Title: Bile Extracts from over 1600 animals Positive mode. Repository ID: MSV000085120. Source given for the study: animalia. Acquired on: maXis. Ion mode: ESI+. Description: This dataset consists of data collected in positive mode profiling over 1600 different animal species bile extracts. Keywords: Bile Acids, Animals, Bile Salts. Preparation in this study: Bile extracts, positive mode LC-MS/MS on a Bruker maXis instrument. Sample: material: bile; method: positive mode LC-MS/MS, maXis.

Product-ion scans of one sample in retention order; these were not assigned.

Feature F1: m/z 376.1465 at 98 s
{"mz": [197.089, 105.033, 228.051, 154.085, 254.030, 180.067, 210.045, 198.096, 272.040, 202.047, 196.063, 192.038, 106.040, 249.076, 296.120, 345.117, 214.043, 295.109],
 "relInt": [100, 50, 46, 36, 31, 15, 14, 13, 11, 10, 10, 9, 8, 8, 6, 6, 6, 5]}

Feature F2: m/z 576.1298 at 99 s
{"mz": [254.032, 415.082, 228.055, 272.040, 210.044, 327.095, 345.108, 105.035, 416.082, 255.040, 236.020, 397.063, 277.049, 218.010, 415.022, 192.031, 229.061, 371.093],
 "relInt": [100, 40, 37, 31, 19, 13, 13, 11, 10, 9, 9, 8, 8, 8, 6, 6, 5, 5]}

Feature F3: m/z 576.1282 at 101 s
{"mz": [254.033, 228.055, 415.078, 272.045, 210.044, 345.116, 397.069, 236.019, 327.100, 218.012, 105.035, 174.023, 371.088, 192.026, 416.078, 255.039, 346.115, 398.072],
 "relInt": [100, 53, 39, 38, 27, 18, 17, 16, 13, 12, 9, 8, 7, 7, 7, 7, 6, 5]}

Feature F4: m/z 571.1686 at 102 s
{"mz": [249.074, 254.028, 410.121, 272.047, 392.114, 367.116, 231.063, 228.054, 105.033, 236.026, 221.075, 366.130, 393.090, 345.103, 250.074, 368.123, 218.014, 219.072],
 "relInt": [100, 71, 47, 26, 23, 21, 20, 17, 16, 15, 12, 10, 10, 10, 9, 9, 8, 8]}

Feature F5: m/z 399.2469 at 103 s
{"mz": [228.055, 210.043, 254.031, 174.019, 192.034, 218.010, 229.063, 199.070, 105.033, 236.023, 272.041, 251.077, 98.980, 224.028, 228.017, 299.059, 211.054, 214.036],
 "relInt": [100, 79, 35, 25, 21, 20, 17, 15, 15, 13, 13, 11, 9, 8, 8, 8, 7, 7]}

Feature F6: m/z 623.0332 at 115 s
{"mz": [540.007, 623.033, 477.986, 558.016, 393.972, 475.995, 455.988, 413.977, 415.973, 331.952, 541.010, 351.959, 287.948, 457.982, 289.942, 353.952, 373.964, 291.938],
 "relInt": [100, 85, 40, 35, 26, 22, 20, 17, 15, 13, 11, 7, 7, 7, 7, 5, 5, 5]}

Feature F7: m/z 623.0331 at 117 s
{"mz": [540.007, 623.033, 477.987, 558.018, 393.970, 475.994, 455.987, 413.978, 415.971, 331.956, 541.007, 457.983, 351.959, 289.941, 353.954, 478.991, 329.959, 373.962],
 "relInt": [100, 96, 39, 33, 22, 22, 19, 16, 15, 11, 10, 8, 7, 7, 6, 6, 5, 4]}

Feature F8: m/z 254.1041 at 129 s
{"mz": [137.061, 181.043, 226.099, 179.069, 145.020, 212.066, 122.037, 138.061, 149.063, 177.054, 179.040, 137.015],
 "relInt": [100, 15, 13, 11, 11, 10, 9, 8, 6, 5, 4, 4]}

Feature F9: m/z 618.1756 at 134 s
{"mz": [540.007, 425.098, 268.050, 477.988, 286.059, 558.010, 475.996, 393.973, 355.127, 455.983, 224.059, 250.042, 426.103, 413.974, 415.973, 307.060, 269.055, 206.052],
 "relInt": [100, 84, 76, 39, 32, 28, 28, 25, 22, 20, 19, 19, 19, 18, 15, 11, 10, 10]}

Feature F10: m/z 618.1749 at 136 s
{"mz": [425.102, 268.049, 540.007, 286.060, 224.060, 355.128, 558.016, 477.990, 426.100, 206.049, 475.992, 455.985, 250.038, 393.970, 331.954, 413.975, 381.113, 269.054],
 "relInt": [100, 87, 75, 37, 35, 35, 32, 31, 26, 24, 18, 18, 18, 16, 12, 11, 11, 11]}

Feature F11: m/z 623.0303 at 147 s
{"mz": [540.007, 623.033, 477.990, 558.017, 393.970, 475.994, 455.985, 413.979, 541.008, 415.970, 331.953, 351.963, 457.977, 289.945, 353.958, 478.986, 287.945, 329.958],
 "relInt": [100, 93, 41, 37, 26, 23, 17, 15, 14, 14, 12, 9, 6, 6, 5, 5, 5, 5]}

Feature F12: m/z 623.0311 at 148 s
{"mz": [540.007, 623.031, 477.990, 558.018, 475.998, 393.969, 455.989, 415.972, 541.009, 413.976, 351.960, 331.955, 289.940, 353.957, 373.962, 457.979, 269.934, 559.021],
 "relInt": [100, 95, 39, 37, 24, 22, 19, 15, 15, 14, 11, 10, 8, 7, 6, 6, 6, 5]}

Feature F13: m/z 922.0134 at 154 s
{"mz": [922.013, 301.074, 426.136, 313.070, 916.746, 299.084, 299.057, 319.090, 789.991, 442.995, 244.070, 319.042, 811.003],
 "relInt": [100, 13, 2, 2, 1, 1, 1, 1, 1, 1, 1, 1, 1]}

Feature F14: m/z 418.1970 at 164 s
{"mz": [237.120, 418.195, 191.118, 168.068, 349.141, 177.055, 182.084, 238.127, 304.124, 289.128, 345.152, 239.121, 350.136, 289.105, 321.146, 313.115, 330.150, 286.106],
 "relInt": [100, 54, 36, 29, 26, 25, 20, 15, 14, 14, 12, 12, 12, 11, 10, 10, 10, 10]}

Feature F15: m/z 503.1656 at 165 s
{"mz": [177.055, 145.028, 178.057],
 "relInt": [100, 13, 13]}

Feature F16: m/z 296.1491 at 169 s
{"mz": [130.066, 221.119, 190.097, 179.078, 278.141, 147.083, 165.065, 191.084, 107.090, 121.066, 257.093, 209.093, 276.157, 138.068, 174.054, 230.153, 233.081, 179.113],
 "relInt": [100, 77, 71, 63, 54, 51, 51, 51, 50, 50, 49, 46, 45, 45, 44, 43, 43, 43]}

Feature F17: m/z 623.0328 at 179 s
{"mz": [540.005, 623.032, 477.989, 558.012, 393.969, 475.995, 455.988, 415.973, 413.975, 541.011, 331.954, 351.960, 289.944, 269.936, 457.978, 478.991, 333.953, 559.015],
 "relInt": [100, 88, 45, 33, 26, 25, 21, 20, 17, 15, 15, 9, 8, 8, 7, 6, 6, 6]}

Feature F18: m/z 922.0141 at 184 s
{"mz": [922.013, 789.985, 387.164, 325.177, 164.075, 301.111, 431.170, 169.098, 182.086, 522.170, 345.145, 401.164, 685.222, 790.027, 342.124, 502.258, 543.774, 274.163],
 "relInt": [100, 3, 3, 3, 2, 2, 2, 2, 2, 2, 2, 2, 2, 2, 2, 2, 2, 2]}

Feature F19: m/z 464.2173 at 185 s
{"mz": [194.080, 148.073, 283.139, 224.098, 252.099, 270.110, 129.105, 195.084, 265.132, 392.162, 209.135, 284.152, 331.151, 225.110, 239.120, 464.218, 419.201, 403.160],
 "relInt": [100, 59, 53, 46, 42, 31, 24, 24, 21, 20, 19, 17, 17, 17, 16, 16, 16, 16]}

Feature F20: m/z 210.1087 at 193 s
{"mz": [164.081, 165.086, 120.084, 103.047, 95.065, 151.037, 137.065, 124.085, 153.061, 122.076, 124.052, 105.068, 121.042, 140.069, 181.035, 150.055, 134.085, 121.085],
 "relInt": [100, 23, 15, 12, 11, 10, 9, 7, 7, 7, 7, 7, 7, 6, 6, 6, 6, 6]}

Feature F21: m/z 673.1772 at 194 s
{"mz": [321.111, 322.108, 497.145, 323.115, 129.101],
 "relInt": [100, 16, 10, 9, 6]}

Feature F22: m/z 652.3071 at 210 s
{"mz": [170.056, 172.072, 458.263, 269.189, 476.278, 652.307, 440.255, 456.246, 171.059, 459.269, 173.075, 477.278],
 "relInt": [100, 72, 19, 19, 19, 14, 11, 9, 6, 6, 5, 5]}

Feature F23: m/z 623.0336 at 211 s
{"mz": [540.006, 623.032, 477.990, 558.016, 455.990, 475.994, 393.972, 413.977, 541.010, 331.954, 415.970, 351.959, 289.942, 353.959, 457.987, 478.989, 373.966, 395.965],
 "relInt": [100, 95, 36, 33, 23, 22, 20, 15, 13, 11, 11, 8, 6, 6, 6, 5, 5, 4]}

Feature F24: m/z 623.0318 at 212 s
{"mz": [540.006, 623.032, 477.987, 558.018, 393.969, 475.995, 455.986, 413.978, 415.972, 541.004, 331.953, 351.958, 289.943, 457.985, 478.989, 373.969, 353.954, 333.950],
 "relInt": [100, 80, 33, 33, 23, 19, 19, 16, 14, 12, 10, 8, 8, 6, 6, 5, 5, 5]}

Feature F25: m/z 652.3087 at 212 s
{"mz": [170.056, 172.072, 269.193, 476.273, 440.245, 458.262, 652.303, 456.257, 171.057, 459.281, 136.076, 301.116, 173.074, 477.280, 126.066],
 "relInt": [100, 83, 27, 16, 13, 13, 11, 8, 6, 6, 5, 5, 5, 4, 4]}

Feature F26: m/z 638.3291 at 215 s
{"mz": [462.294, 170.057, 638.324, 426.277, 444.281, 463.295, 460.285, 442.274, 255.209, 443.272, 427.283, 445.284, 172.075, 424.255, 636.303, 129.102, 171.063, 120.074],
 "relInt": [100, 53, 48, 36, 28, 26, 25, 21, 16, 14, 14, 13, 12, 12, 11, 8, 8, 8]}

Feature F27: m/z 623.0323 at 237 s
{"mz": [540.005, 623.031, 477.988, 558.015, 393.971, 475.993, 455.987, 413.976, 415.972, 541.010, 331.955, 351.961, 289.943, 457.986, 333.951, 353.955, 478.985, 291.938],
 "relInt": [100, 99, 39, 31, 24, 22, 21, 15, 14, 13, 12, 8, 6, 6, 5, 5, 4, 4]}

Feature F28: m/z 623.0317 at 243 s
{"mz": [540.006, 623.031, 477.989, 558.017, 475.994, 455.986, 393.970, 413.976, 415.972, 541.011, 331.954, 351.961, 289.944, 291.938, 353.955, 457.981, 395.968, 287.946],
 "relInt": [100, 93, 39, 32, 22, 21, 21, 16, 13, 13, 12, 8, 7, 5, 5, 5, 5, 5]}

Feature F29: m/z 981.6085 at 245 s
{"mz": [412.283, 430.294, 413.287, 480.276, 448.304, 466.314, 337.252, 431.296, 462.265, 498.286, 481.280, 467.318, 449.307, 319.243, 355.262, 338.254, 414.289],
 "relInt": [100, 61, 31, 28, 27, 26, 22, 17, 9, 9, 9, 8, 8, 6, 5, 5, 4]}

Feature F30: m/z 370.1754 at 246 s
{"mz": [257.130, 255.111, 370.176, 303.129, 285.120, 241.094, 256.119, 229.135, 240.100, 258.129, 243.109, 283.107, 325.155, 227.118, 301.110, 327.177, 227.085, 245.137],
 "relInt": [100, 74, 36, 26, 25, 16, 14, 13, 12, 12, 12, 11, 9, 9, 9, 8, 7, 6]}

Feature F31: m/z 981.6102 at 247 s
{"mz": [412.285, 430.295, 480.276, 462.268, 413.288, 337.247, 448.305, 466.314, 299.235, 551.289, 431.295, 457.227, 498.289, 481.282, 463.270, 257.230, 281.222, 449.306],
 "relInt": [100, 44, 27, 26, 23, 19, 15, 14, 13, 12, 12, 12, 10, 9, 8, 7, 7, 6]}

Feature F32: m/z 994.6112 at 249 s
{"mz": [414.299, 430.292, 415.302, 464.281, 412.284, 431.296, 299.236, 432.307, 413.287, 337.252, 339.269, 448.304, 466.313, 465.282],
 "relInt": [100, 35, 31, 26, 24, 11, 11, 9, 8, 7, 7, 6, 5, 5]}

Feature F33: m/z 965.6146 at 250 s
{"mz": [464.281, 465.286, 412.283, 430.294, 482.292, 466.281, 428.277, 413.284, 339.268, 337.254, 483.298, 448.303, 431.296],
 "relInt": [100, 31, 24, 16, 13, 8, 6, 6, 5, 5, 4, 4, 4]}

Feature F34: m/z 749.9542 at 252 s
{"mz": [464.282, 465.285, 482.292, 466.284, 483.295, 339.264],
 "relInt": [100, 28, 18, 9, 5, 5]}

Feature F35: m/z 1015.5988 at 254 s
{"mz": [462.265, 480.276, 464.279, 463.270, 498.288, 337.251, 481.280, 465.282, 482.287, 516.297, 499.291, 466.285, 500.297],
 "relInt": [100, 43, 31, 29, 24, 15, 13, 11, 8, 8, 7, 5, 4]}

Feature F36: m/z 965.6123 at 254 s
{"mz": [464.280, 412.282, 430.295, 465.285, 462.265, 482.292, 337.248, 480.277, 413.285, 448.303, 466.289, 431.297, 463.268, 339.270, 498.292, 481.277, 462.212, 126.024],
 "relInt": [100, 37, 29, 26, 24, 19, 15, 14, 14, 11, 11, 8, 7, 6, 6, 6, 5, 5]}

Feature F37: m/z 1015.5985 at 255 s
{"mz": [462.266, 480.277, 464.280, 463.269, 498.288, 337.253, 481.282, 465.285, 482.286, 516.296, 499.291, 446.287, 466.284, 338.255],
 "relInt": [100, 44, 41, 29, 20, 15, 13, 13, 8, 8, 7, 5, 5, 4]}

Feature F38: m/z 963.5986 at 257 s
{"mz": [446.288, 464.294, 428.278, 335.235, 447.293, 410.267, 465.299, 429.284, 480.275, 353.246, 336.239, 411.271, 448.297, 462.268, 430.293, 486.277, 317.225, 412.276],
 "relInt": [100, 65, 51, 32, 28, 27, 17, 15, 11, 11, 9, 9, 6, 5, 5, 5, 5, 4]}

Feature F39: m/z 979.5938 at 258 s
{"mz": [430.294, 412.284, 446.288, 464.291, 447.294, 462.269, 448.300, 431.296, 337.252, 335.238, 465.305, 480.274, 466.313, 428.280, 413.289, 299.238, 429.285, 410.265],
 "relInt": [100, 65, 60, 50, 47, 37, 32, 32, 30, 26, 26, 26, 25, 24, 22, 20, 19, 18]}

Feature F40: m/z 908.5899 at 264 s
{"mz": [430.293, 464.279, 431.299, 448.302, 412.282, 466.315, 337.253, 465.281, 449.308, 355.262, 480.279, 467.309, 432.293, 413.285, 251.203, 356.272, 442.252, 338.252],
 "relInt": [100, 54, 42, 30, 28, 23, 21, 21, 15, 14, 13, 9, 8, 8, 8, 6, 6, 6]}

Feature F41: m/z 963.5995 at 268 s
{"mz": [430.293, 412.282, 498.285, 448.306, 431.297, 480.272, 337.252, 355.260, 446.288, 428.279, 413.289, 464.291, 499.291, 481.280, 449.310, 466.313, 335.238, 410.267],
 "relInt": [100, 54, 39, 35, 33, 29, 25, 22, 19, 17, 16, 12, 11, 11, 10, 9, 9, 8]}

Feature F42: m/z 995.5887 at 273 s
{"mz": [412.283, 430.294, 414.298, 466.314, 448.304, 413.287, 432.307, 431.297, 337.251, 415.302, 467.318, 450.319, 449.307, 433.312, 338.257],
 "relInt": [100, 77, 59, 42, 30, 26, 25, 23, 19, 18, 12, 11, 8, 6, 5]}

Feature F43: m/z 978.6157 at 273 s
{"mz": [412.283, 430.295, 414.298, 413.286, 337.251, 448.305, 466.315, 431.296, 432.309, 415.304, 488.299, 319.240, 338.258, 449.306, 467.319],
 "relInt": [100, 66, 35, 28, 22, 19, 19, 18, 12, 10, 8, 7, 6, 6, 5]}

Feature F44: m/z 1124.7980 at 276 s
{"mz": [432.309, 414.298, 450.319, 899.636, 433.313, 415.302, 900.638, 451.324, 901.640, 416.305, 434.316],
 "relInt": [100, 97, 64, 38, 30, 28, 23, 19, 8, 5, 5]}

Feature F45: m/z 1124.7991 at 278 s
{"mz": [432.310, 414.299, 450.321, 415.300, 433.313, 899.637, 451.321, 900.636, 464.289, 416.304],
 "relInt": [100, 99, 51, 30, 24, 12, 10, 8, 5, 5]}

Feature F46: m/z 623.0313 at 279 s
{"mz": [623.031, 540.006, 477.990, 558.017, 393.970, 475.993, 455.988, 413.976, 415.973, 541.010, 331.954, 351.959, 457.983, 289.943, 478.986, 353.956, 269.934],
 "relInt": [100, 99, 39, 34, 21, 21, 19, 16, 15, 12, 11, 8, 7, 6, 6, 5, 5]}

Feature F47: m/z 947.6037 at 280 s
{"mz": [464.281, 465.286, 430.294, 482.291, 500.303, 466.284, 431.297, 339.268],
 "relInt": [100, 26, 19, 14, 10, 7, 5, 4]}

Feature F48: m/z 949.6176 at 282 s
{"mz": [464.281, 465.285, 482.292, 500.302, 466.282, 339.267],
 "relInt": [100, 29, 14, 9, 8, 5]}

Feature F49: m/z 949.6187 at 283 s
{"mz": [464.281, 465.285, 482.292, 500.302, 466.284, 339.267, 483.297],
 "relInt": [100, 30, 15, 10, 8, 5, 5]}

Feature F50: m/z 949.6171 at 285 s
{"mz": [464.281, 465.285, 482.291, 500.302, 414.299, 466.283, 339.267, 483.297],
 "relInt": [100, 29, 14, 9, 9, 8, 6, 4]}

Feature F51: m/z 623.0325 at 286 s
{"mz": [623.032, 540.006, 477.986, 558.016, 393.970, 455.987, 475.992, 413.975, 541.010, 415.971, 351.960, 331.953, 289.944, 457.981, 478.996, 353.953, 290.927, 559.015],
 "relInt": [100, 93, 33, 31, 21, 20, 19, 14, 12, 11, 10, 10, 7, 6, 5, 5, 4, 4]}

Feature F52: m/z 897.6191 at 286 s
{"mz": [414.298, 432.308, 430.293, 415.302, 448.303, 339.267, 431.297, 433.312, 355.262, 337.252, 412.284, 449.309],
 "relInt": [100, 31, 29, 26, 14, 9, 9, 8, 6, 5, 5, 4]}

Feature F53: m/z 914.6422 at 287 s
{"mz": [414.299, 430.294, 412.282, 432.309, 448.305, 415.303, 470.289, 337.250, 413.288, 431.297, 472.305, 433.314, 449.308, 428.312, 339.267, 466.316, 464.288, 416.302],
 "relInt": [100, 59, 55, 47, 32, 28, 26, 16, 16, 16, 12, 11, 10, 10, 9, 9, 5, 5]}

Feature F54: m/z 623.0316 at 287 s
{"mz": [623.034, 540.006, 477.988, 558.018, 475.996, 393.969, 455.988, 415.971, 413.977, 331.952, 541.008, 351.964, 289.943, 457.983, 373.964, 290.930, 333.948, 291.939],
 "relInt": [100, 98, 41, 34, 23, 23, 21, 14, 13, 11, 11, 10, 8, 6, 5, 5, 5, 5]}

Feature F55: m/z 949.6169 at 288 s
{"mz": [464.281, 448.304, 465.284, 414.298, 449.308, 482.293, 430.293, 466.283, 339.267, 355.263, 415.301, 500.304, 432.308, 309.260],
 "relInt": [100, 46, 29, 18, 16, 12, 9, 9, 7, 7, 7, 6, 6, 5]}

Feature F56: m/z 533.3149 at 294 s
{"mz": [399.326, 381.316, 184.075, 417.334, 253.196, 382.314, 199.149, 400.320, 159.114, 213.163, 383.298, 255.210, 401.305, 436.269, 147.116, 161.132, 201.164, 453.295],
 "relInt": [100, 76, 38, 31, 27, 27, 26, 26, 24, 22, 21, 21, 18, 18, 17, 15, 15, 15]}

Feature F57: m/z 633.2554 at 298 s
{"mz": [299.139, 187.148, 472.276, 457.315, 300.144, 301.155, 177.168, 456.310, 189.164, 327.130, 301.126, 429.159, 175.151, 205.163, 203.180, 205.095, 286.121, 219.171],
 "relInt": [100, 29, 27, 27, 25, 25, 18, 18, 18, 18, 17, 15, 14, 13, 13, 12, 11, 10]}

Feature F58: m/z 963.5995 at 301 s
{"mz": [414.298, 432.310, 415.301, 416.313, 433.312, 339.268, 450.315],
 "relInt": [100, 33, 30, 17, 9, 8, 5]}

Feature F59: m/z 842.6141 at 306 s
{"mz": [414.299, 415.302, 432.310, 339.267, 450.318, 433.312],
 "relInt": [100, 28, 14, 10, 8, 4]}

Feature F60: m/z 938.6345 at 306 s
{"mz": [414.298, 415.299, 488.274, 432.308, 489.288, 450.322, 339.265, 433.320, 451.328],
 "relInt": [100, 36, 28, 18, 10, 10, 9, 6, 4]}

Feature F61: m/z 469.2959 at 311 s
{"mz": [414.299, 415.302, 339.266, 321.254, 454.293, 201.164, 397.270, 158.082, 215.177, 340.270, 175.147, 412.287, 337.246, 211.147, 432.314, 161.135, 416.301, 135.116],
 "relInt": [100, 37, 31, 16, 15, 13, 11, 11, 11, 9, 9, 8, 7, 7, 7, 7, 7, 6]}

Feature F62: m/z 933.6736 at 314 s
{"mz": [414.300, 431.313, 413.304, 432.312, 472.305, 484.364, 450.320, 489.318, 415.303, 433.318, 485.365, 473.307, 451.327, 430.290, 412.280, 339.266, 490.322, 416.302],
 "relInt": [100, 80, 78, 53, 38, 34, 33, 26, 26, 12, 10, 8, 8, 7, 6, 6, 5, 5]}

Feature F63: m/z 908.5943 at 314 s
{"mz": [414.299, 415.307, 432.309, 450.321, 339.271, 413.307, 433.320, 472.304, 431.317],
 "relInt": [100, 30, 20, 14, 9, 8, 6, 5, 5]}

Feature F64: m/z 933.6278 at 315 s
{"mz": [414.298, 415.302, 432.310, 466.297, 450.319, 339.268, 433.312, 467.300, 416.304],
 "relInt": [100, 29, 25, 19, 13, 7, 6, 5, 4]}

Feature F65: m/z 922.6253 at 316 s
{"mz": [472.304, 473.305, 414.299, 415.303, 466.301, 474.307, 472.214, 432.309],
 "relInt": [100, 29, 22, 9, 8, 5, 5, 4]}

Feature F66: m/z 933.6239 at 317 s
{"mz": [414.299, 415.302, 432.310, 466.297, 450.319, 339.268, 433.313, 467.302],
 "relInt": [100, 28, 22, 18, 13, 7, 6, 5]}

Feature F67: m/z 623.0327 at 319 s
{"mz": [540.006, 623.033, 477.991, 558.016, 455.986, 475.993, 415.971, 393.972, 331.955, 413.975, 541.013, 351.959, 289.941, 287.950, 457.987, 478.968],
 "relInt": [100, 94, 36, 32, 21, 19, 15, 15, 13, 11, 11, 7, 6, 5, 5, 4]}

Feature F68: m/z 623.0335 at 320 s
{"mz": [623.031, 540.005, 477.989, 558.016, 393.970, 455.986, 475.989, 413.978, 415.971, 331.953, 409.346, 541.006, 289.942, 351.959, 457.981, 177.164, 353.954, 478.990],
 "relInt": [100, 100, 46, 39, 27, 20, 19, 18, 18, 15, 14, 12, 10, 9, 7, 7, 6, 6]}

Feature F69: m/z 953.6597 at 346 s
{"mz": [520.338, 184.073, 521.344, 104.107, 502.293, 361.271, 522.348],
 "relInt": [100, 41, 29, 14, 11, 10, 5]}

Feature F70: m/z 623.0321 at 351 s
{"mz": [623.028, 540.004, 477.990, 558.019, 393.967, 475.992, 455.987, 413.980, 541.003, 415.969, 331.957, 165.091, 351.963, 353.959, 217.194, 457.979, 289.946, 247.934],
 "relInt": [100, 96, 39, 37, 19, 18, 17, 17, 13, 12, 11, 11, 10, 6, 6, 5, 5, 5]}

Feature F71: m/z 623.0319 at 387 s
{"mz": [540.006, 623.031, 477.991, 558.018, 475.991, 393.971, 184.075, 455.986, 413.974, 415.964, 541.005, 331.951, 539.919, 351.962, 289.940, 269.932, 395.967, 349.965],
 "relInt": [100, 96, 43, 28, 26, 25, 25, 23, 20, 13, 12, 11, 10, 10, 9, 7, 7, 6]}

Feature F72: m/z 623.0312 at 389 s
{"mz": [540.008, 623.031, 477.986, 558.014, 455.990, 393.972, 475.991, 415.971, 541.008, 331.955, 413.976, 184.075, 289.947, 165.090, 457.982, 353.952, 351.959, 269.940],
 "relInt": [100, 83, 36, 30, 23, 19, 19, 16, 13, 11, 11, 10, 10, 9, 8, 7, 7, 6]}

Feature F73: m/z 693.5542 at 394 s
{"mz": [370.269, 371.274, 346.268, 184.074, 347.266, 370.201],
 "relInt": [100, 38, 37, 27, 10, 8]}

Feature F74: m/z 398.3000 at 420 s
{"mz": [398.305, 184.075, 339.224, 314.212, 161.133, 216.972, 274.021, 311.299, 107.065, 173.147, 375.161, 163.010, 337.197, 327.141, 190.957, 357.161, 101.087, 125.000],
 "relInt": [100, 67, 64, 42, 39, 34, 31, 28, 26, 22, 22, 22, 22, 21, 21, 21, 20, 20]}
